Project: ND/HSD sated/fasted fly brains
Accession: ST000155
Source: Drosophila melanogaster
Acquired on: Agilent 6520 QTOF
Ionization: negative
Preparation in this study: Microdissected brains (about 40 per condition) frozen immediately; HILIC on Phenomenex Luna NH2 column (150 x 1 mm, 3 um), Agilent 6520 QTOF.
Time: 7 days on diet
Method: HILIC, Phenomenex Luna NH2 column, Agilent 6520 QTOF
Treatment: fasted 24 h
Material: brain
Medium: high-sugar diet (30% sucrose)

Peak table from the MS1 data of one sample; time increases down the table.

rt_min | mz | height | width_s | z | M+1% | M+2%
22.68 | 236.910 | 6.8e2 | 4 | - | - | -
22.68 | 346.051 | 6.7e2 | 14 | - | - | -
22.68 | 492.800 | 6.7e2 | 13 | - | - | -
22.68 | 699.788 | 6.6e2 | 21 | - | - | -
22.69 | 272.880 | 1.6e3 | 20 | - | - | -
22.69 | 691.975 | 1.5e3 | 46 | - | - | -
22.69 | 1030.011 | 1.2e3 | 105 | - | - | -
22.69 | 983.995 | 1.1e3 | 21 | - | - | -
22.69 | 550.768 | 6.8e2 | 73 | - | - | -
22.69 | 581.813 | 6.8e2 | 53 | - | - | -
22.69 | 597.000 | 6.7e2 | 16 | - | - | -
22.69 | 621.828 | 6.5e2 | 13 | - | - | -
22.69 | 581.976 | 6.5e2 | 10 | - | - | -
22.71 | 519.018 | 1.6e3 | 13 | - | - | -
22.71 | 432.830 | 1.0e3 | 66 | - | - | -
22.71 | 657.792 | 1.0e3 | 42 | - | - | -
22.71 | 120.037 | 8.0e2 | 30 | - | - | -
22.71 | 176.977 | 7.9e2 | 9 | - | - | -
22.71 | 478.834 | 7.7e2 | 28 | - | - | -
22.71 | 175.954 | 7.0e2 | 17 | - | - | -
22.73 | 314.897 | 1.4e3 | 11 | - | - | -
22.73 | 501.838 | 1.3e3 | 52 | - | - | -
22.73 | 134.972 | 1.2e3 | 53 | - | - | -
22.73 | 637.785 | 9.3e2 | 32 | - | - | -
22.73 | 275.882 | 8.2e2 | 27 | - | - | -
22.73 | 379.905 | 8.1e2 | 12 | - | - | -
22.73 | 337.061 | 6.4e2 | 13 | - | - | -
22.73 | 621.822 | 6.3e2 | 49 | - | - | -
22.74 | 252.923 | 1.8e3 | 59 | - | - | -
22.74 | 196.906 | 1.5e3 | 15 | - | - | -
22.74 | 176.045 | 9.2e2 | 13 | - | - | -
22.74 | 235.920 | 8.8e2 | 15 | - | - | -
22.76 | 490.801 | 1.4e3 | 68 | - | - | -
22.76 | 596.812 | 1.3e3 | 40 | - | - | -
22.76 | 295.883 | 7.3e2 | 5 | - | - | -
22.76 | 285.052 | 7.1e2 | 6 | - | - | -
22.78 | 211.918 | 6.7e2 | 22 | - | - | -
22.79 | 330.902 | 1.7e3 | 39 | - | - | -
22.79 | 560.810 | 1.0e3 | 11 | - | - | -
22.79 | 1062.016 | 6.8e2 | 12 | - | - | -
22.81 | 339.894 | 9.8e2 | 27 | - | - | -
22.81 | 640.782 | 9.1e2 | 83 | - | - | -
22.81 | 287.911 | 6.4e2 | 10 | - | - | -
22.83 | 176.045 | 1.2e3 | 99 | - | - | -
22.83 | 595.788 | 1.1e3 | 13 | - | - | -
22.83 | 152.935 | 7.2e2 | 6 | - | - | -
22.84 | 354.852 | 1.4e3 | 9 | - | - | -
22.84 | 716.759 | 6.5e2 | 55 | - | - | -
22.86 | 208.069 | 9.1e2 | 56 | - | - | -
22.86 | 254.957 | 8.6e2 | 11 | - | - | -
22.88 | 595.013 | 7.9e2 | 19 | - | - | -
22.88 | 271.879 | 6.5e2 | 6 | - | - | -
22.89 | 186.977 | 1.7e3 | 24 | - | - | -
22.89 | 191.020 | 1.2e3 | 22 | - | - | -
22.89 | 759.767 | 7.9e2 | 61 | - | - | -
22.89 | 255.093 | 6.4e2 | 15 | - | - | -
22.89 | 350.858 | 6.3e2 | 10 | - | - | -
22.91 | 415.874 | 1.5e3 | 88 | - | - | -
22.91 | 233.045 | 9.4e2 | 15 | - | - | -
22.91 | 285.099 | 6.7e2 | 21 | - | - | -
22.93 | 276.881 | 9.1e2 | 54 | - | - | -
22.93 | 235.920 | 6.9e2 | 6 | - | - | -
22.93 | 348.857 | 6.4e2 | 6 | - | - | -
22.94 | 176.978 | 9.4e2 | 9 | - | - | -
22.94 | 379.911 | 8.9e2 | 15 | - | - | -
22.94 | 276.929 | 7.9e2 | 47 | - | - | -
22.94 | 174.056 | 6.5e2 | 13 | - | - | -
22.96 | 344.073 | 8.0e2 | 16 | - | - | -
22.96 | 593.780 | 6.3e2 | 28 | - | - | -
22.98 | 339.898 | 1.1e3 | 15 | - | - | -
22.98 | 285.049 | 8.6e2 | 11 | - | - | -
22.98 | 332.890 | 8.4e2 | 15 | - | - | -
22.99 | 456.961 | 7.6e2 | 12 | - | - | -
22.99 | 330.848 | 6.9e2 | 9 | - | - | -
23.01 | 254.909 | 1.4e3 | 10 | - | - | -
23.01 | 490.799 | 1.1e3 | 5 | - | - | -
23.01 | 408.876 | 6.4e2 | 5 | - | - | -
23.03 | 314.891 | 9.8e2 | 7 | - | - | -
23.03 | 199.002 | 7.1e2 | 8 | - | - | -
23.03 | 637.791 | 7.1e2 | 8 | - | - | -
23.03 | 275.883 | 7.0e2 | 9 | - | - | -
23.06 | 413.874 | 1.4e3 | 6 | - | - | -
23.06 | 683.794 | 7.6e2 | 23 | - | - | -
23.08 | 596.818 | 1.2e3 | 28 | - | - | -
23.08 | 550.768 | 6.6e2 | 81 | - | - | -
23.09 | 196.907 | 1.4e3 | 13 | - | - | -
23.09 | 216.914 | 6.8e2 | 28 | - | - | -
23.11 | 374.854 | 1.3e3 | 62 | - | - | -
23.11 | 354.856 | 1.2e3 | 90 | - | - | -
23.11 | 270.928 | 8.1e2 | 10 | - | - | -
23.13 | 404.975 | 6.9e2 | 7 | - | - | -
23.16 | 176.981 | 8.0e2 | 18 | - | - | -
23.16 | 478.832 | 7.6e2 | 17 | - | - | -
23.18 | 343.999 | 1.6e3 | 10 | - | - | -
23.18 | 176.930 | 1.4e3 | 21 | - | - | -
23.18 | 1030.011 | 1.2e3 | 91 | 1 | 32 | -
23.18 | 272.881 | 1.2e3 | 74 | - | - | -
23.18 | 212.913 | 1.1e3 | 17 | - | - | -
23.18 | 537.808 | 9.4e2 | 43 | - | - | -
23.18 | 968.001 | 9.3e2 | 129 | - | - | -
